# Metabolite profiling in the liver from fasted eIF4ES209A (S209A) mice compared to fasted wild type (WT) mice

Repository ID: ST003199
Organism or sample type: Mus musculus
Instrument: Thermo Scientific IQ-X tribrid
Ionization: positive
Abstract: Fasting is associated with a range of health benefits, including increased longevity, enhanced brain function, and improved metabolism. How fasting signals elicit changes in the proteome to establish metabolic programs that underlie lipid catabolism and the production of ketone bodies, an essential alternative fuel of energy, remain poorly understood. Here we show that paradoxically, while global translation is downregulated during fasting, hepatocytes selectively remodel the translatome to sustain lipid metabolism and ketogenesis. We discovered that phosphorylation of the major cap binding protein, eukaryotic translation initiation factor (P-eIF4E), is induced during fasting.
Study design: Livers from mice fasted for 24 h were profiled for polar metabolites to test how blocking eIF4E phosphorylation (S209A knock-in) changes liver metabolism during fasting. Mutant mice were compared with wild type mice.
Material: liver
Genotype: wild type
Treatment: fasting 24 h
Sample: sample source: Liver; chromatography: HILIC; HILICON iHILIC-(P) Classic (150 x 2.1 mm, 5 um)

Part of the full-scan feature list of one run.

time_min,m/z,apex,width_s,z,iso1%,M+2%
4.21,276.181,1.9e6,9,1,16,-
4.21,124.087,1.8e6,56,-,-,-
4.21,427.140,1.6e6,9,1,19,2
4.21,166.072,1.3e6,8,1,5,4
4.21,234.077,1.3e6,11,1,8,-
4.21,207.113,1.0e6,8,1,12,-
4.21,524.371,9.9e5,9,1,30,-
4.21,266.234,9.9e5,9,1,15,-
4.21,520.340,9.6e5,6,1,28,-
4.21,226.180,7.8e5,12,1,10,-
4.21,122.081,7.5e5,9,1,7,-
4.21,381.188,7.1e5,8,1,11,-
4.21,146.118,6.8e5,9,1,10,-
4.21,194.085,6.6e5,100,-,-,-
4.21,190.108,6.2e5,11,1,8,15
4.21,139.098,6.0e5,6,-,-,-
4.24,173.129,8.6e5,11,1,7,-
4.29,276.144,9.8e5,12,1,12,-
4.31,158.118,1.5e7,11,1,9,-
4.39,260.150,3.8e6,9,1,12,1
4.41,218.139,8.2e7,9,1,11,1
4.41,413.125,6.0e5,11,1,18,-
4.44,166.091,1.6e6,6,-,-,-
4.44,137.051,9.3e5,9,1,9,11
4.44,166.094,8.2e5,11,-,-,-
4.44,218.149,7.0e5,9,-,-,-
4.44,166.096,6.2e5,6,-,-,-
4.44,273.085,6.1e5,9,1,12,-
4.46,166.086,7.3e7,11,1,10,-
4.46,137.046,5.3e7,9,1,0,-
4.46,120.081,2.2e7,11,1,8,-
4.46,302.125,3.5e6,9,1,15,2
4.46,138.049,3.0e6,9,1,2,-
4.46,138.043,7.1e5,9,-,-,-
4.46,149.060,7.1e5,11,1,9,-
4.46,103.054,6.0e5,11,1,8,-
4.49,187.108,6.9e5,14,1,10,-
4.49,159.028,6.7e5,12,1,5,-
4.49,131.049,6.3e5,11,1,9,-
4.54,132.102,1.2e6,8,-,-,-
4.56,171.113,2.9e6,37,-,-,-
4.56,229.155,1.2e6,9,1,11,-
4.56,351.177,8.5e5,11,1,13,-
4.59,104.071,2.0e6,28,-,-,-
4.62,212.095,1.1e7,37,1,7,4
4.62,191.103,6.9e5,11,-,-,-
4.62,144.982,6.2e5,31,-,-,-
4.67,198.088,2.4e7,9,1,9,-
4.67,219.098,3.0e6,9,1,7,-
4.67,323.145,6.2e5,11,1,12,-
4.72,144.102,1.9e7,9,1,8,-
4.72,200.128,1.1e6,11,1,11,-
4.72,173.129,8.1e5,11,1,9,-
4.75,233.114,2.6e6,9,1,10,1
4.77,276.181,3.6e6,9,1,12,1
4.77,112.051,1.1e6,9,1,4,-
4.82,141.066,4.1e6,9,1,5,-
4.82,123.055,1.1e6,28,-,-,-
4.85,211.069,3.9e6,12,1,7,1
4.85,86.096,9.5e5,9,-,-,-
4.87,172.061,1.2e7,11,1,7,1
4.87,130.050,1.1e7,9,1,4,-
4.87,171.077,2.2e6,11,1,6,-
4.87,362.218,1.9e6,14,1,19,3
4.87,84.044,1.6e6,11,1,4,-
4.87,129.066,9.5e5,9,1,7,-
4.87,227.043,7.7e5,12,1,8,7
4.87,147.076,6.2e5,11,1,5,-
4.90,189.087,4.2e7,11,1,8,1
4.93,86.096,2.0e7,5,1,0,-
4.93,159.113,6.9e5,9,1,6,-
4.95,359.104,7.2e6,14,1,12,4
4.95,244.112,1.8e6,8,1,10,4
4.95,256.097,7.1e5,9,1,16,-
4.95,132.108,6.9e5,9,-,-,-
4.95,132.106,6.0e5,12,-,-,-
4.98,132.102,9.8e7,9,1,7,-
4.98,86.096,3.2e7,6,1,0,-
4.98,262.165,4.9e6,9,1,12,-
4.98,87.100,1.7e6,9,-,-,-
4.98,280.139,6.5e5,11,-,-,-
5.00,162.076,2.0e6,8,1,7,-
5.05,118.091,3.0e6,12,1,13,48
5.05,118.080,8.3e5,11,-,-,-
5.05,118.094,6.6e5,12,-,-,-
5.08,118.086,3.1e8,14,1,0,-
5.08,119.090,1.8e7,14,1,8,1
5.08,352.245,1.6e6,8,1,17,-
5.08,235.179,7.1e5,9,-,-,-
5.08,235.176,6.6e5,9,-,-,-
5.08,236.163,6.4e5,9,-,-,-
5.10,235.165,1.2e8,9,1,10,1
5.10,118.090,2.4e6,11,1,16,59
5.10,118.081,2.1e6,14,-,-,-
5.10,86.097,1.7e6,11,-,-,-
5.10,118.093,1.2e6,11,3,19,-
5.10,119.083,1.1e6,14,1,5,-
5.10,438.282,9.0e5,6,-,-,-
5.10,257.147,7.1e5,9,-,-,-
5.13,321.202,1.9e7,9,1,14,2
5.13,204.132,7.5e5,14,-,-,-
5.18,204.123,1.4e8,12,1,10,1
5.18,137.046,3.4e7,12,1,5,-
5.18,269.088,6.7e6,12,1,10,-
5.18,537.169,1.4e6,9,1,25,-
5.23,86.096,2.0e7,6,1,6,-
5.23,688.156,5.0e6,9,1,27,9
5.25,132.102,5.6e7,9,1,7,-
5.25,157.061,2.3e6,9,1,5,-
5.28,410.106,7.0e5,8,1,25,-
5.30,86.096,1.5e7,6,1,8,-
5.30,201.087,2.2e6,9,1,8,-
5.30,218.114,2.2e6,11,1,8,-
5.30,130.086,2.0e6,9,1,7,-
5.33,150.058,2.7e7,11,1,5,4
5.33,104.053,2.1e6,9,1,4,4
5.33,218.139,1.0e6,9,1,11,-
5.35,133.032,5.0e6,11,1,5,5
5.35,295.129,2.0e6,9,1,15,-
5.38,285.192,2.4e6,8,1,14,-
5.38,318.191,2.4e6,11,1,16,2
5.38,184.072,2.0e6,11,1,7,-
5.38,139.050,9.6e5,12,1,6,-
5.40,234.077,6.6e5,14,1,7,-
5.40,173.129,6.5e5,9,1,10,-
5.43,316.176,9.7e6,9,1,15,2
5.46,248.149,9.2e7,11,1,12,1
5.48,176.128,2.0e6,8,1,7,-
5.48,171.113,1.8e6,73,1,9,-
5.48,144.982,6.1e5,14,-,-,-
5.51,181.064,7.3e5,8,-,-,-
5.53,205.097,1.4e7,9,1,11,1
5.53,188.071,7.6e6,9,1,11,-
5.53,272.161,8.9e5,9,1,14,-
5.53,159.092,6.1e5,11,-,-,-
5.56,138.059,7.9e5,9,1,7,56
5.58,138.055,1.2e8,9,1,8,-
5.58,175.072,2.4e6,9,1,6,-
5.58,304.103,1.2e6,8,1,14,-
5.58,261.145,9.9e5,8,1,12,-
5.58,158.045,8.2e5,11,1,7,-
5.58,197.054,6.1e5,9,-,-,-
5.58,497.134,6.1e5,11,1,14,-
5.61,127.050,9.7e5,8,1,6,-
5.61,177.087,6.7e5,9,1,9,-
5.64,112.051,1.6e6,9,1,4,-
5.64,244.093,9.8e5,9,1,10,-
5.64,166.086,8.5e5,11,1,9,-
5.69,360.202,3.8e6,9,1,18,2
5.69,388.129,1.6e6,9,1,16,4
5.69,364.118,7.8e5,8,1,15,-
5.71,104.071,6.0e7,8,1,5,-
5.71,314.160,3.1e6,8,1,15,2
5.71,188.128,1.2e6,9,1,10,-
5.71,245.161,8.1e5,9,1,9,-
5.74,218.114,2.9e6,9,1,8,7
5.76,104.071,4.1e7,11,1,0,1
5.79,304.176,2.8e7,9,1,15,2
5.79,302.160,2.0e6,9,1,13,9
5.79,148.097,1.8e6,11,1,5,-
5.81,212.095,2.8e7,21,1,7,4
5.81,332.171,8.3e6,8,1,15,2
5.81,204.135,2.2e6,14,1,8,5
5.81,218.139,1.7e6,9,1,9,-
5.81,204.087,1.1e6,12,1,8,-
5.81,224.113,8.8e5,8,-,-,-
5.81,244.129,8.1e5,11,1,10,-
5.81,130.159,6.1e5,11,1,7,-
5.84,556.219,9.7e5,11,1,25,4
5.86,166.073,1.0e7,11,1,6,-
5.86,90.091,8.2e5,17,1,5,-
5.86,324.061,8.0e5,11,1,9,-
5.89,72.081,1.3e7,6,1,5,-
5.89,133.061,9.6e6,8,1,4,1
5.89,115.050,6.7e6,9,1,3,-
5.89,90.055,2.2e6,8,1,3,-
5.91,118.086,4.9e7,11,1,0,-
5.91,119.090,2.8e6,11,1,8,-
5.94,72.081,1.3e7,6,1,5,-
5.94,159.065,1.2e6,8,1,7,-
5.94,84.081,1.2e6,6,1,5,-
5.94,244.112,9.2e5,9,1,11,5
5.96,130.086,2.2e7,8,1,6,-
5.96,147.048,4.1e6,8,1,6,4
5.96,164.074,3.6e6,8,1,6,-
5.96,293.117,8.6e5,8,1,11,4
5.96,194.085,7.5e5,26,-,-,-
5.99,72.081,9.9e6,6,-,-,-
5.99,244.095,1.2e6,8,1,8,-
5.99,423.181,8.1e5,8,1,19,-
6.01,176.128,5.4e6,9,1,8,-
6.01,153.041,4.7e6,8,1,5,-
6.01,143.082,3.7e6,8,1,5,-
6.01,276.127,3.4e6,8,1,12,-
6.01,210.089,2.5e6,8,1,6,-
6.01,198.124,1.3e6,9,1,9,-
6.01,240.109,1.3e6,11,1,11,-
6.04,285.083,3.2e6,8,1,11,2
6.04,290.160,2.4e6,8,1,13,-
6.04,224.113,2.2e6,9,1,10,-
6.04,70.065,1.5e6,5,-,-,-
6.04,378.134,8.4e5,9,1,14,-
6.07,334.186,7.5e7,8,1,17,2
6.07,160.097,2.8e7,8,1,7,1
6.07,400.147,8.0e5,6,-,-,-
6.07,192.123,7.6e5,9,1,7,-
6.07,216.123,6.7e5,11,1,9,-
6.07,367.144,6.1e5,9,1,17,-
6.09,116.073,2.1e6,14,1,14,25
6.09,116.074,1.4e6,11,-,-,-
6.09,278.142,1.1e6,9,1,10,-
6.12,116.075,9.3e5,11,-,-,-
6.14,116.071,1.1e8,11,1,0,-
6.14,70.065,8.7e6,9,1,4,-
6.14,117.074,7.1e6,11,1,2,1
6.14,131.082,1.5e6,11,1,5,-
6.17,302.160,1.8e6,8,1,12,-
6.17,388.129,1.0e6,9,1,13,-
6.17,116.066,7.2e5,12,-,-,-
6.19,284.099,4.2e6,9,1,10,-
6.19,386.114,1.1e6,8,1,17,-
6.19,276.145,1.1e6,9,1,14,-
6.22,152.057,2.8e6,9,1,6,-
6.22,282.120,9.6e5,11,1,13,10
6.22,174.033,6.7e5,11,1,7,5
6.25,288.145,5.6e6,9,1,12,-
6.25,347.103,6.5e5,11,-,-,-
6.27,146.081,9.9e6,8,1,6,-
6.27,170.093,9.8e6,18,1,8,1
6.27,232.118,1.2e6,9,1,11,-
6.27,124.087,1.1e6,62,-,-,-
6.27,143.082,6.0e5,11,-,-,-
6.30,209.096,1.1e6,9,-,-,-
6.30,102.091,1.0e6,6,-,-,-
6.30,214.108,6.7e5,8,-,-,-
6.32,359.103,2.0e6,8,1,14,-
6.32,304.139,1.2e6,8,1,15,-
6.32,457.112,6.0e5,8,1,21,-
6.35,290.160,2.6e8,8,1,15,2
6.35,182.081,2.8e7,9,1,9,1
6.35,165.055,4.3e6,9,1,8,-
6.35,136.076,2.1e6,9,1,7,-
6.35,247.167,1.9e6,108,-,-,-
6.35,190.144,1.5e6,9,1,11,-
6.35,72.539,1.2e6,8,-,-,-
6.35,72.541,1.1e6,8,-,-,-
6.37,786.164,8.8e6,9,1,35,8
6.37,198.089,8.5e6,8,1,6,-
6.37,332.146,5.4e6,6,1,14,-
6.37,122.081,4.6e6,9,1,5,-
6.37,350.102,3.5e6,8,1,14,-
6.37,378.213,2.1e6,6,1,20,-
6.37,204.123,1.6e6,6,-,-,-
6.37,257.113,1.2e6,6,1,10,-
6.37,229.155,6.6e5,9,-,-,-
6.40,189.124,5.7e6,8,1,10,-
6.40,132.102,1.2e6,11,-,-,-
6.42,161.092,1.1e6,6,-,-,-
6.45,332.171,4.4e6,6,1,11,-
6.45,247.058,3.6e6,8,1,7,-
6.45,247.129,1.3e6,8,-,-,-
6.45,547.182,6.2e5,6,-,-,-
6.48,162.104,4.7e6,12,-,-,-
6.48,162.129,6.7e5,10,-,-,-
6.48,162.100,6.3e5,12,-,-,-
6.50,323.218,1.4e7,6,1,15,-
6.50,163.110,2.4e6,11,-,-,-
6.50,103.039,1.5e6,11,-,-,-
6.53,162.112,6.2e8,11,1,8,1
6.58,160.133,1.7e7,4,-,-,-
6.58,162.118,6.4e6,13,-,-,-
6.58,162.121,4.4e6,6,-,-,-
6.62,167.049,4.5e6,10,1,5,4
6.62,279.119,1.3e6,9,1,14,-
6.65,146.118,3.2e7,7,1,7,-
6.65,160.133,3.2e7,7,1,8,-
6.65,334.186,2.9e7,9,1,15,2
6.65,274.111,3.5e6,7,1,11,-
6.65,259.093,1.3e6,7,1,11,-
6.67,104.071,1.8e7,10,1,4,-
6.67,144.102,5.0e6,9,1,7,4
6.67,380.167,9.6e5,9,1,16,-
6.70,276.144,5.2e7,7,1,13,2
6.70,129.066,1.8e7,8,1,5,-
6.70,371.114,1.7e6,9,1,15,4
6.72,291.155,9.2e5,9,1,10,-
6.75,118.086,3.3e7,9,1,5,-
6.75,175.108,8.2e6,9,1,6,-
6.75,262.129,4.7e6,8,1,10,-
6.75,100.076,3.1e6,8,1,5,-
6.75,87.044,1.7e6,9,1,4,-
6.77,252.108,2.7e6,9,1,10,1
6.77,282.119,2.1e6,15,1,11,-
6.77,246.145,7.7e5,9,1,13,-
6.77,378.152,6.5e5,9,1,17,-
6.80,350.102,4.9e6,9,1,9,3
6.80,372.084,1.4e6,11,1,12,4
6.80,362.139,7.2e5,9,1,17,-
6.80,275.070,6.6e5,9,1,9,-
6.83,349.118,1.8e7,9,1,13,3
6.83,310.114,7.5e5,8,1,12,-
6.83,151.054,7.4e5,8,1,4,-
6.83,131.082,6.4e5,8,-,-,-
6.85,248.113,1.8e7,8,1,10,2
6.85,212.095,1.3e7,40,1,7,4
6.85,117.066,1.3e7,8,1,4,-
6.85,332.171,9.7e6,8,1,15,2
6.85,170.093,8.3e6,23,1,7,1
6.85,171.113,1.5e6,23,1,10,-
6.85,357.214,9.7e5,17,1,19,-
6.85,364.197,9.2e5,6,1,13,-
6.88,322.107,2.4e6,9,1,11,4
6.88,274.111,1.7e6,9,1,12,-
6.90,90.055,1.1e7,9,1,3,1
6.90,156.077,1.6e6,9,-,-,-
6.90,122.081,8.5e5,15,1,6,-
6.93,596.217,2.7e6,7,1,26,10
6.93,180.087,2.6e6,12,1,6,-
6.93,162.076,2.3e6,9,1,5,-
6.93,234.134,1.9e6,7,1,13,-
6.93,197.104,1.1e6,7,1,8,-
6.93,134.081,9.8e5,10,1,5,-
6.95,104.071,2.7e7,9,1,4,-
6.95,320.171,3.4e6,7,1,14,-
6.95,168.077,2.6e6,6,1,6,-
6.98,385.130,1.6e7,10,1,15,3
7.03,188.103,5.6e6,9,1,7,-
7.05,120.066,1.5e7,9,1,4,-
7.05,501.067,7.4e6,13,1,11,16
7.05,626.081,5.4e6,13,1,17,23
7.05,258.110,3.4e6,9,1,8,1
7.05,376.052,2.7e6,13,1,6,11
7.05,751.096,2.1e6,13,1,24,32
7.05,74.060,1.7e6,6,-,-,-
7.05,269.117,1.0e6,9,1,9,4
7.07,126.022,1.0e8,18,1,2,5
7.07,251.037,3.0e7,15,1,3,8
7.07,574.095,5.4e6,10,1,20,5
7.07,102.055,2.8e6,9,1,4,-
7.07,108.011,2.4e6,15,1,3,4
7.07,876.110,1.8e6,12,1,29,34
7.07,186.124,1.0e6,10,1,11,-
7.07,127.021,6.3e5,16,-,-,-
7.07,233.113,6.2e5,9,1,12,-
7.10,143.049,8.6e5,15,-,-,-
7.10,129.066,8.2e5,10,1,7,-
7.10,665.179,7.1e5,9,1,23,14
7.12,290.135,4.2e7,10,1,12,2
7.12,161.092,9.8e5,12,1,6,-
7.12,234.097,8.1e5,12,1,11,-
7.15,104.071,1.3e6,10,-,-,-
7.17,306.155,5.1e7,9,1,14,2
7.17,198.124,1.7e6,9,1,8,-
7.17,144.982,1.7e6,27,1,4,44
7.20,365.113,1.5e6,9,1,13,4
7.20,241.130,6.6e5,9,1,10,-
7.22,344.148,3.3e6,7,1,13,2
7.22,156.077,3.1e6,6,-,-,-
7.22,191.103,1.8e6,7,1,7,-
7.22,320.092,1.4e6,7,1,12,5
7.24,350.182,4.6e7,9,1,16,2
7.24,309.130,3.1e7,9,1,12,2
7.24,276.192,2.7e6,9,1,11,-
7.24,291.119,2.7e6,7,-,-,-
7.27,132.066,1.9e7,9,1,5,-
7.27,248.096,9.3e6,7,1,9,4
7.27,250.111,3.2e6,7,1,10,69
7.27,86.060,9.5e5,7,-,-,-
7.27,247.129,7.2e5,9,-,-,-
7.27,273.109,7.2e5,7,1,17,-
7.29,132.066,1.4e7,9,1,7,-
7.32,156.077,5.1e7,7,1,6,-
7.32,90.055,2.8e7,9,1,3,-
7.32,270.065,3.8e6,10,1,9,-
7.32,110.071,3.6e6,7,1,5,-
7.32,198.124,2.0e6,7,1,14,-
7.32,233.113,1.4e6,6,-,-,-
7.32,441.156,1.2e6,7,1,15,-
7.32,245.107,7.4e5,12,-,-,-
7.34,230.096,1.1e8,10,1,9,4
7.34,90.055,3.0e7,6,1,3,-
7.34,186.106,3.9e6,12,1,9,-
7.34,459.185,3.7e6,9,1,20,8
7.34,457.169,3.3e6,7,1,19,8
7.34,104.107,1.6e6,6,-,-,-
7.34,229.088,1.4e6,9,-,-,-
7.34,231.094,8.4e5,10,-,-,-
7.34,244.075,6.0e5,7,-,-,-
7.37,272.080,7.1e5,10,-,-,-
7.37,132.070,6.7e5,10,-,-,-
7.39,361.166,3.7e6,9,1,14,5
7.39,176.128,1.5e6,12,1,10,-
7.42,132.077,1.5e8,12,1,0,-
7.42,133.080,7.1e6,12,1,10,-
7.42,487.199,4.1e6,7,1,19,-
7.42,389.180,3.8e6,7,1,12,-
7.42,515.213,3.2e6,7,1,18,-
7.42,133.074,1.6e6,12,1,3,-
7.42,248.113,1.0e6,10,1,13,-
7.42,263.147,8.7e5,7,-,-,-
